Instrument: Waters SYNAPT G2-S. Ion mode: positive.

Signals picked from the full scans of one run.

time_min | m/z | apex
0.26 | 122.069 | 4.7e2
0.33 | 464.308 | 2.0e4
0.33 | 372.328 | 9.1e3
0.33 | 400.361 | 7.2e3
0.33 | 412.305 | 6.4e3
0.33 | 414.320 | 6.4e3
0.33 | 462.292 | 5.9e3
0.33 | 355.279 | 3.4e3
0.33 | 538.294 | 2.2e3
0.33 | 504.302 | 2.2e3
0.33 | 560.277 | 2.1e3
0.33 | 544.299 | 1.5e3
0.33 | 402.375 | 3.3e2
0.36 | 144.981 | 4.2e2
0.36 | 853.233 | 3.9e2
0.40 | 1054.394 | 8.3e2
0.40 | 516.271 | 5.1e2
0.43 | 1056.382 | 1.4e3
0.48 | 322.839 | 3.7e2
0.52 | 356.085 | 6.5e2
0.52 | 845.767 | 6.0e2
0.52 | 159.971 | 3.8e2
0.52 | 105.031 | 3.4e2
0.55 | 732.188 | 6.7e2
0.55 | 141.911 | 6.1e2
0.55 | 1058.368 | 4.2e2
0.55 | 237.084 | 3.8e2
0.55 | 354.792 | 3.8e2
0.55 | 270.111 | 3.7e2
0.55 | 488.536 | 3.4e2
0.58 | 326.394 | 8.9e2
0.58 | 984.362 | 5.8e2
0.58 | 219.191 | 3.6e2
0.62 | 910.328 | 7.8e2
0.62 | 415.057 | 6.4e2
0.71 | 1130.393 | 4.4e2
0.74 | 483.776 | 4.1e2
0.74 | 846.769 | 4.1e2
0.77 | 371.082 | 3.8e2
0.80 | 835.303 | 1.8e3
0.80 | 1056.384 | 1.6e3
0.80 | 431.109 | 3.7e2
0.84 | 523.506 | 4.3e2
0.84 | 151.098 | 3.9e2
0.84 | 150.102 | 3.7e2
0.89 | 688.256 | 6.8e2
0.89 | 1059.381 | 3.8e2
0.89 | 159.970 | 3.5e2
0.93 | 712.265 | 4.7e2
0.93 | 515.262 | 3.4e2
0.96 | 538.197 | 1.2e3
0.96 | 551.536 | 6.9e2
0.96 | 762.263 | 5.1e2
0.96 | 694.237 | 4.7e2
0.96 | 762.286 | 4.3e2
0.99 | 614.221 | 5.8e2
0.99 | 457.295 | 3.5e2
0.99 | 325.854 | 3.4e2
0.99 | 401.005 | 3.4e2
0.99 | 422.493 | 3.4e2
0.99 | 240.238 | 3.3e2
1.03 | 167.965 | 7.7e2
1.03 | 1058.372 | 6.8e2
1.03 | 503.139 | 5.1e2
1.03 | 779.208 | 4.2e2
1.03 | 516.272 | 4.1e2
1.06 | 253.151 | 3.6e2
1.11 | 335.355 | 6.0e2
1.11 | 818.738 | 3.5e2
1.11 | 83.081 | 3.3e2
1.15 | 402.377 | 3.4e2
1.18 | 381.098 | 3.7e2
1.21 | 1058.385 | 4.5e2
1.21 | 859.777 | 3.4e2
1.25 | 762.275 | 1.0e3
1.25 | 831.744 | 5.2e2
1.25 | 198.869 | 4.0e2
1.25 | 519.169 | 3.7e2
1.25 | 441.320 | 3.4e2
1.25 | 853.240 | 3.3e2
1.28 | 843.747 | 3.9e2
1.28 | 810.814 | 3.4e2
1.33 | 285.345 | 7.7e2
1.33 | 348.341 | 5.2e2
1.37 | 927.264 | 4.4e2
1.37 | 947.360 | 3.9e2
1.40 | 335.139 | 4.2e2
1.40 | 228.237 | 3.9e2
1.43 | 265.878 | 5.0e2
1.43 | 789.693 | 4.0e2
1.47 | 910.330 | 6.8e2
1.47 | 171.150 | 3.8e2
1.50 | 1129.414 | 8.6e2
1.50 | 430.410 | 4.2e2
1.55 | 762.262 | 3.9e2
1.59 | 91.051 | 4.1e2
1.62 | 281.855 | 7.6e2
1.62 | 780.211 | 4.4e2
1.62 | 366.426 | 3.8e2
1.62 | 321.145 | 3.4e2
1.65 | 431.110 | 3.6e2
1.69 | 139.913 | 2.3e3
1.69 | 366.841 | 3.9e2
1.69 | 210.997 | 3.8e2
1.78 | 1130.397 | 7.3e2
1.78 | 831.749 | 5.3e2
1.81 | 551.540 | 5.0e2
1.84 | 483.775 | 3.7e2
1.87 | 1129.418 | 8.4e2
1.87 | 688.240 | 5.9e2
1.87 | 1132.400 | 4.4e2
1.87 | 221.088 | 4.0e2
1.87 | 119.976 | 3.3e2
1.91 | 516.573 | 5.0e2
1.91 | 706.186 | 3.5e2
1.91 | 240.239 | 3.5e2
1.96 | 505.137 | 3.9e2
1.96 | 338.812 | 3.5e2
1.96 | 297.056 | 3.4e2
1.96 | 286.319 | 3.4e2
2.00 | 693.233 | 8.7e2
2.03 | 835.290 | 9.0e2
2.03 | 306.318 | 5.7e2
2.03 | 461.175 | 4.0e2
2.09 | 1054.385 | 1.6e3
2.09 | 210.997 | 3.4e2
2.09 | 383.821 | 3.4e2
2.13 | 430.111 | 3.9e2
2.18 | 441.322 | 3.6e2
2.18 | 766.327 | 3.4e2
2.18 | 237.083 | 3.3e2
2.25 | 537.199 | 1.2e3
2.25 | 1056.398 | 6.4e2
2.25 | 732.190 | 6.2e2
2.25 | 762.264 | 6.1e2
2.25 | 516.567 | 4.6e2
2.25 | 114.891 | 3.8e2
2.25 | 83.081 | 3.8e2
2.25 | 853.235 | 3.4e2
2.25 | 298.836 | 3.4e2
2.28 | 467.801 | 4.4e2
2.31 | 429.262 | 7.2e2
2.31 | 164.921 | 5.9e2
2.31 | 570.635 | 5.5e2
2.31 | 332.370 | 5.4e2
2.31 | 846.766 | 4.7e2
2.31 | 551.540 | 4.0e2
2.37 | 834.302 | 2.8e3
2.37 | 1129.411 | 1.1e3
2.37 | 984.348 | 9.3e2
2.37 | 1058.383 | 7.4e2
2.37 | 947.356 | 6.2e2
2.37 | 1132.407 | 5.9e2
2.37 | 873.336 | 5.5e2
2.37 | 284.304 | 5.5e2
2.37 | 516.275 | 4.0e2
2.37 | 198.869 | 3.9e2
2.37 | 153.114 | 3.8e2
2.37 | 228.237 | 3.3e2
2.44 | 488.537 | 3.8e2
2.44 | 457.298 | 3.6e2
2.47 | 910.322 | 5.5e2
2.47 | 357.086 | 3.4e2
2.47 | 796.797 | 3.4e2
2.50 | 1055.384 | 1.6e3
2.50 | 215.260 | 1.4e3
2.50 | 503.141 | 4.5e2
2.54 | 983.356 | 1.2e3
2.54 | 537.192 | 7.2e2
2.54 | 325.856 | 5.0e2
2.54 | 259.261 | 4.8e2
2.54 | 224.897 | 4.0e2
2.54 | 399.268 | 3.6e2
2.59 | 911.325 | 5.0e2
2.59 | 210.997 | 4.1e2
2.66 | 270.111 | 4.7e2
2.66 | 149.059 | 4.2e2
2.69 | 1128.413 | 9.1e2
2.69 | 327.393 | 3.5e2
2.72 | 908.343 | 8.1e2
2.72 | 335.354 | 7.3e2
2.72 | 285.344 | 5.2e2
2.72 | 516.574 | 4.6e2
2.72 | 539.197 | 3.7e2
2.76 | 429.111 | 9.3e2
2.76 | 165.966 | 4.2e2
2.76 | 348.341 | 3.9e2
2.81 | 269.108 | 1.3e3
2.81 | 171.151 | 4.0e2
2.81 | 715.216 | 4.0e2
2.81 | 282.061 | 3.6e2
2.81 | 789.694 | 3.5e2
2.88 | 1059.378 | 3.8e2
2.88 | 327.095 | 3.8e2
2.88 | 335.357 | 3.5e2
2.91 | 202.183 | 5.4e2
2.94 | 551.536 | 7.5e2
2.94 | 184.199 | 3.6e2
2.98 | 221.088 | 3.6e2
3.03 | 149.023 | 8.6e2
